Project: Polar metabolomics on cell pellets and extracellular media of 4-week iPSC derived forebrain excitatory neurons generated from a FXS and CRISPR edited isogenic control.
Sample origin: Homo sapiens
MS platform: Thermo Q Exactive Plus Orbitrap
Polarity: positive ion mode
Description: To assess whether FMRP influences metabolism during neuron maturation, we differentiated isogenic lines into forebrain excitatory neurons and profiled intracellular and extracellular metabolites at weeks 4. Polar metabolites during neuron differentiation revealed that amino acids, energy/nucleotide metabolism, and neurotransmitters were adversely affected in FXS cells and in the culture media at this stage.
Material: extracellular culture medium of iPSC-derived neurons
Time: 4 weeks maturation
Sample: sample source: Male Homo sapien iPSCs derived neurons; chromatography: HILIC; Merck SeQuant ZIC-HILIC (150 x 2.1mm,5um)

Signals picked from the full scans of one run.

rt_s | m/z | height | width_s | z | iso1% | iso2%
267 | 322.910 | 4.4e4 | 17 | - | - | -
267 | 532.439 | 4.4e4 | 28 | - | - | -
267 | 340.394 | 3.4e4 | 16 | - | - | -
269 | 152.057 | 1.1e5 | 19 | - | - | -
269 | 206.081 | 7.8e4 | 20 | - | - | -
269 | 285.181 | 3.7e4 | 12 | - | - | -
270 | 123.041 | 2.8e5 | 88 | 1 | 13 | -
270 | 164.067 | 2.0e5 | 102 | - | - | -
270 | 227.085 | 1.6e5 | 20 | - | - | -
270 | 210.134 | 5.8e4 | 12 | - | - | -
270 | 247.091 | 5.6e4 | 7 | - | - | -
270 | 290.153 | 5.4e4 | 17 | - | - | -
270 | 531.408 | 3.4e4 | 15 | - | - | -
272 | 184.181 | 1.7e5 | 92 | - | - | -
272 | 137.059 | 4.9e4 | 19 | - | - | -
272 | 204.124 | 4.8e4 | 13 | - | - | -
272 | 173.092 | 4.8e4 | 20 | - | - | -
272 | 159.100 | 4.6e4 | 36 | - | - | -
272 | 183.149 | 4.1e4 | 25 | - | - | -
272 | 123.081 | 4.0e4 | 19 | - | - | -
272 | 353.116 | 3.7e4 | 15 | - | - | -
272 | 259.190 | 3.5e4 | 10 | - | - | -
273 | 265.064 | 7.1e4 | 20 | - | - | -
273 | 135.117 | 5.3e4 | 56 | - | - | -
273 | 126.128 | 5.1e4 | 48 | - | - | -
273 | 192.138 | 4.3e4 | 16 | - | - | -
273 | 138.049 | 4.2e4 | 12 | - | - | -
275 | 140.126 | 7.3e4 | 89 | - | - | -
276 | 237.091 | 1.2e5 | 14 | - | - | -
276 | 227.125 | 8.9e4 | 9 | - | - | -
277 | 115.087 | 7.7e5 | 13 | - | - | -
277 | 136.048 | 4.8e5 | 12 | - | - | -
277 | 87.092 | 2.5e5 | 139 | - | - | -
277 | 110.060 | 1.5e5 | 39 | - | - | -
277 | 250.043 | 1.5e5 | 6 | - | - | -
277 | 115.064 | 1.2e5 | 12 | - | - | -
277 | 73.085 | 1.0e5 | 109 | - | - | -
277 | 159.149 | 8.2e4 | 87 | - | - | -
277 | 137.071 | 7.8e4 | 9 | - | - | -
277 | 152.022 | 5.7e4 | 9 | - | - | -
279 | 258.170 | 6.2e5 | 10 | - | - | -
279 | 96.081 | 5.1e5 | 138 | - | - | -
279 | 275.075 | 2.5e5 | 13 | - | - | -
279 | 260.072 | 2.2e5 | 9 | - | - | -
279 | 267.077 | 1.8e5 | 17 | - | - | -
279 | 226.024 | 1.5e5 | 6 | - | - | -
279 | 335.174 | 1.3e5 | 7 | - | - | -
279 | 291.049 | 1.2e5 | 6 | - | - | -
279 | 328.296 | 6.2e4 | 25 | - | - | -
280 | 146.081 | 4.5e5 | 13 | - | - | -
280 | 209.096 | 3.9e5 | 9 | - | - | -
280 | 146.165 | 3.2e5 | 39 | - | - | -
280 | 140.038 | 1.7e5 | 6 | - | - | -
280 | 345.087 | 1.6e5 | 6 | - | - | -
282 | 298.114 | 3.5e5 | 20 | - | - | -
282 | 231.077 | 1.3e5 | 6 | - | - | -
283 | 237.087 | 4.1e5 | 11 | - | - | -
283 | 119.073 | 2.7e5 | 6 | - | - | -
283 | 131.163 | 2.6e5 | 35 | - | - | -
283 | 193.095 | 2.3e5 | 7 | - | - | -
286 | 120.038 | 7.1e5 | 14 | - | - | -
286 | 120.091 | 6.5e5 | 16 | - | - | -
286 | 182.081 | 4.3e5 | 17 | - | - | -
287 | 132.081 | 6.0e5 | 14 | - | - | -
287 | 172.116 | 5.4e5 | 46 | - | - | -
287 | 194.085 | 3.7e5 | 20 | - | - | -
287 | 294.155 | 3.4e5 | 20 | - | - | -
287 | 146.980 | 2.6e5 | 122 | - | - | -
289 | 86.097 | 7.8e5 | 72 | - | - | -
289 | 146.118 | 7.1e5 | 24 | - | - | -
289 | 387.084 | 5.3e5 | 13 | - | - | -
289 | 440.094 | 5.3e5 | 17 | - | - | -
289 | 162.092 | 3.7e5 | 13 | - | - | -
289 | 235.080 | 3.5e5 | 24 | - | - | -
289 | 104.062 | 3.1e5 | 14 | - | - | -
289 | 244.063 | 2.9e5 | 21 | - | - | -
290 | 397.111 | 6.8e5 | 18 | - | - | -
290 | 93.070 | 6.6e5 | 13 | - | - | -
290 | 409.067 | 4.5e5 | 11 | - | - | -
290 | 584.171 | 3.4e5 | 9 | - | - | -
290 | 224.112 | 3.0e5 | 26 | - | - | -
292 | 518.213 | 6.3e5 | 14 | - | - | -
292 | 79.054 | 3.3e5 | 16 | - | - | -
292 | 106.065 | 3.1e5 | 10 | - | - | -
292 | 116.107 | 2.0e5 | 151 | - | - | -
293 | 166.106 | 7.6e5 | 20 | - | - | -
293 | 120.123 | 6.7e5 | 17 | - | - | -
293 | 190.108 | 5.0e5 | 23 | - | - | -
293 | 394.161 | 3.0e5 | 17 | - | - | -
294 | 470.143 | 2.3e5 | 14 | - | - | -
294 | 374.023 | 2.3e5 | 14 | - | - | -
296 | 207.107 | 2.3e5 | 31 | - | - | -
299 | 137.040 | 4.0e5 | 7 | - | - | -
299 | 129.139 | 1.9e5 | 17 | - | - | -
299 | 137.056 | 1.5e5 | 13 | - | - | -
299 | 684.202 | 1.3e5 | 27 | - | - | -
300 | 121.078 | 7.6e5 | 9 | - | - | -
300 | 253.122 | 7.5e5 | 13 | - | - | -
300 | 102.128 | 3.8e5 | 37 | - | - | -
300 | 128.071 | 2.9e5 | 29 | - | - | -
